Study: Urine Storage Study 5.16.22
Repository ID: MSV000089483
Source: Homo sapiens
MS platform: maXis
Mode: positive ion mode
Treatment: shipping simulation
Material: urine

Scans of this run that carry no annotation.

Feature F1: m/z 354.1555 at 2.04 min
151.0392 100
114.0656 27
163.0379 15
152.0481 7
162.0558 7
335.1570 5
149.0224 4
336.1544 4

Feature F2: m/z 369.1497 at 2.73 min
130.0650 100
176.0707 60
177.0538 55
145.0274 42
193.1198 17
199.0208 11
131.0681 7
178.0580 7
369.1529 7
117.0343 7
113.0222 6
149.0599 5
195.1114 5
172.0774 5

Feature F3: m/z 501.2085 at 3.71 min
151.0757 100
247.1316 29
257.1351 28
323.1821 17
141.0174 16
152.0766 14
265.1434 14
267.1161 9
248.1402 7
175.0749 7
217.0913 6
229.1208 6
289.1782 6
139.0769 5

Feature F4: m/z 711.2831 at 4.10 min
367.1359 100
199.0212 97
191.1044 20
368.1397 19
385.1349 12
181.0112 11
200.0254 5
209.1125 5
386.1406 4
191.0155 3
369.1476 3
173.0043 3
269.1220 3
287.1266 3

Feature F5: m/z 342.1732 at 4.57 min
219.1744 100
220.1790 29
181.0679 12
162.1150 9
203.1412 6
85.0270 5
221.1857 4
199.0811 4
219.1389 3
283.1010 3
133.1025 3
181.1063 3

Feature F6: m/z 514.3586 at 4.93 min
341.1743 100
323.1626 36
131.0703 22
295.1708 22
319.2272 20
342.1777 12
296.1713 8
335.2177 7
255.2117 7
337.2346 6
273.2168 6
324.1656 6
199.0194 5
189.1095 5

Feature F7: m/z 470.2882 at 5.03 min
470.2871 100
293.2060 7

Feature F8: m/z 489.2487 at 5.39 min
313.2157 100
314.2206 26
162.1135 15
217.1236 11
163.1156 10
489.2439 8
193.1195 8
257.1559 7
323.2012 7
325.2154 5
337.2171 5
271.1682 5
207.1393 4
133.1038 3

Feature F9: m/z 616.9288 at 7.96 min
540.0026 100
131.0702 76
583.3921 43
103.0751 41
558.0178 40
477.9885 32
393.9723 25
175.1304 24
475.9894 21

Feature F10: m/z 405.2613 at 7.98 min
405.2634 100
403.3210 13
171.1396 6

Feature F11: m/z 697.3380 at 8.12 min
581.2423 100
637.3052 73
659.2877 34
582.2459 31
638.3085 29
525.1807 23
393.0862 18
337.0242 8
660.2911 8
583.2485 6
639.3097 6
526.1831 5
469.1166 3
394.0902 3

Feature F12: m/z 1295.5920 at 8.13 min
659.2875 100
660.2910 33
638.3112 17
637.3079 14
661.2969 6
639.3090 6
581.2465 3

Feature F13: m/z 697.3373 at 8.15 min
581.2419 100
637.3076 63
582.2449 34
659.2906 31
638.3081 22
393.0875 22
525.1808 21
337.0223 11
660.2922 8
526.1857 6
583.2486 6
639.3085 4
469.1160 4
394.0933 3

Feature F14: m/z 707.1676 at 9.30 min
707.1688 100
357.0689 7
355.0679 5
356.0689 4
223.0655 4
358.0713 4
360.0283 3
300.0622 3
224.0598 3
286.0106 3
225.0514 2
299.0607 2
361.0263 2
131.0694 2

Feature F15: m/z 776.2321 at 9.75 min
355.0704 100
299.0613 39
359.0265 34
223.0617 32
371.0986 29
356.0707 27
285.0112 23
429.0894 22
360.0302 18
357.0728 17
300.0619 16
445.1185 12
341.0173 11
372.1057 11

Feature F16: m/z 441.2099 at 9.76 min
123.0413 100
89.0606 92
277.2126 57
133.0851 55
197.0814 42
237.1130 40
439.2292 39
223.0922 38
221.1110 37
109.1016 35
137.0583 33
181.0867 33
195.0982 33
139.0764 31

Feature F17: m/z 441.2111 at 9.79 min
237.1071 100
439.1938 92
181.0833 89
123.0422 84
271.1483 82
267.1199 75
209.0803 70
439.2306 70
441.2075 65
255.1208 64
235.1299 55
277.2160 51
135.0790 46
277.1423 45

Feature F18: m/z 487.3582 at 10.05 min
487.3616 100
181.0825 10
123.0415 8
209.0774 8
237.1101 8
179.0685 7
197.0788 7
141.0921 6
121.0684 6
195.0972 5
114.0659 5

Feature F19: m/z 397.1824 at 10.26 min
121.0645 100
209.0771 57
397.1854 50
223.0915 32
267.1195 31
165.0918 27
91.0561 23
251.1008 22
177.0863 22
237.1054 22

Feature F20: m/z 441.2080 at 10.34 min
123.0418 100
89.0598 86
315.1825 66
137.0560 61
123.0786 60
121.0632 57
181.0822 52
255.1174 49
165.0891 47
179.1048 47
193.0821 42
235.1308 41
197.0742 40
381.1869 40

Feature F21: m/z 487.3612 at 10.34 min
487.3607 100
209.0776 13
123.0392 8
121.0645 6
121.1024 6
255.1196 6
179.1022 5
135.0792 5
233.1954 5
207.0986 5
341.1549 5

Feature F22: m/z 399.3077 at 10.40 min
399.3081 100
121.0634 27
165.0896 18
271.1561 17
209.0798 11
123.0420 9
89.0593 8
197.0798 7
113.0563 6
123.0820 6
122.0654 6
97.0635 5
179.0715 5
183.0627 5

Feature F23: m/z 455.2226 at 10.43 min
123.0419 100
209.0763 79
281.1361 65
181.0822 64
123.0804 46
271.1167 45
139.0762 41
197.0724 41

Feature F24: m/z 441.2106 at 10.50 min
121.0622 100
133.0852 67
89.0590 58
137.0560 56
309.1251 51
209.0790 51
193.0863 51
123.0401 50
267.1136 45
315.1808 41
251.0891 39
233.1892 38
237.1167 37
253.1093 37

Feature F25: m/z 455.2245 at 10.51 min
123.0414 100
209.0802 88
137.0567 80
267.1210 51
114.0667 44
251.0891 40
181.0834 39
239.1516 38
323.1459 36
123.0821 35

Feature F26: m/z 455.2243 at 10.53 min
123.0395 100
193.0833 97
179.0671 79
123.0818 73
177.0888 72
181.0806 72
114.0667 65
223.0930 61
267.1200 60
195.0969 59
209.0773 54
179.1008 53
453.2166 51
367.1391 45

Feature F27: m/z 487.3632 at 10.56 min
487.3603 100
181.0827 5
209.1154 5
485.3862 5
197.0751 5
209.0850 4
123.0785 4
123.1196 4

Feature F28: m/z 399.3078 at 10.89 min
399.3103 100
271.1550 11
121.0647 11
123.0410 9
233.1885 7
237.1067 6
197.0762 6
211.0945 6
183.0648 5
193.0799 5
209.0777 5
267.1257 5

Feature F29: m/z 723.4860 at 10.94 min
685.4345 100
686.4398 30
495.2636 25
607.3902 23
551.3282 22
663.4520 16
552.3319 10
608.3961 10
496.2668 9
664.4623 7
687.4440 5
439.2032 4
609.3961 3

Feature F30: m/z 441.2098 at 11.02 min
123.0420 100
251.1253 71
197.0744 71
121.0648 55
237.1135 50
181.0830 49
193.0874 49
235.1328 41
267.1197 41
209.0835 36
439.2344 36
279.1214 35
137.0558 35
441.2081 33

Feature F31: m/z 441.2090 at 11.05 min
123.0421 100
255.1250 51
121.0649 48
177.0902 42
311.1530 37
439.2259 34
237.1140 33
193.0899 32
207.1006 30
295.1537 29
163.0757 29
221.1171 29
253.1077 28
175.1172 25

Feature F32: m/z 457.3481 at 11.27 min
457.3486 100
123.0416 17
455.2279 9
239.0886 8
251.1260 7
164.0781 6
455.3230 6
209.0806 6
197.0823 6
177.0871 6
267.1228 5
325.1590 5
123.1156 5

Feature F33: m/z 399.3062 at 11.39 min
399.3064 100
121.0628 17
237.1075 10
271.1545 10
123.0415 8
163.1108 6
209.0768 6
267.1164 6
197.0775 5

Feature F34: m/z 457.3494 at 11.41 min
457.3507 100
123.0413 10
209.0775 9
137.0554 9
181.0835 8
237.1095 7
455.2329 7
197.0816 6
253.0980 6
151.0737 5

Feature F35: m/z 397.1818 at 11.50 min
237.1102 100
165.0916 41
89.0584 37
137.0553 35
121.0642 35
183.0628 34
85.1038 32
207.0980 30
255.1225 29

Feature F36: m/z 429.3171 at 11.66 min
429.3161 100
123.0400 8
193.0792 7
427.2326 6
209.0780 6
235.1314 6
255.1208 5

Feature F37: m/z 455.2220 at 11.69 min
123.0399 100
197.0803 91
181.0806 87
295.1584 69
237.1087 67
179.0642 55
209.0760 54
253.1109 51
453.2492 48
193.0840 48
137.0567 44

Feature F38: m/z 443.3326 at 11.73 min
443.3328 100
197.0786 6
165.0924 6
181.0793 4
193.0830 4
183.0615 4
441.3050 3
179.0679 3
123.0394 3
137.0563 3
195.1014 3

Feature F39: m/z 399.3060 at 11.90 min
399.3068 100
121.0659 9
165.0902 8
271.1529 7
123.0409 7
181.0805 7
267.1183 6
397.2890 6
209.0781 6
237.1114 6

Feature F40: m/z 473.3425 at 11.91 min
473.3428 100
123.0413 29
471.3201 9
181.0829 8
137.0571 6
209.0754 5
195.0962 5
267.1158 5

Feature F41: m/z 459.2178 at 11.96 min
457.3504 100
123.0407 18
255.1119 10
239.0866 10
197.0760 10
137.0574 7
237.1085 7
181.0820 7
209.0784 6
295.1553 5

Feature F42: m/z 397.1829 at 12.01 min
209.0784 100
121.0633 95
123.0427 65
193.0822 60
251.1233 58
177.0887 53
267.1182 47
181.0819 46
307.1402 45
223.0928 43
367.3553 40
265.1052 38

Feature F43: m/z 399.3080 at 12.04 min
399.3089 100
123.0427 12
197.0768 11
121.0652 10
193.0820 8
209.0773 7
137.0569 6
133.0821 6
271.1558 6
267.1199 6
223.0920 6
255.1222 5
379.3101 4
251.1297 4

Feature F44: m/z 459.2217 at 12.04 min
457.3501 100
123.0416 12
403.2785 5
269.1400 5
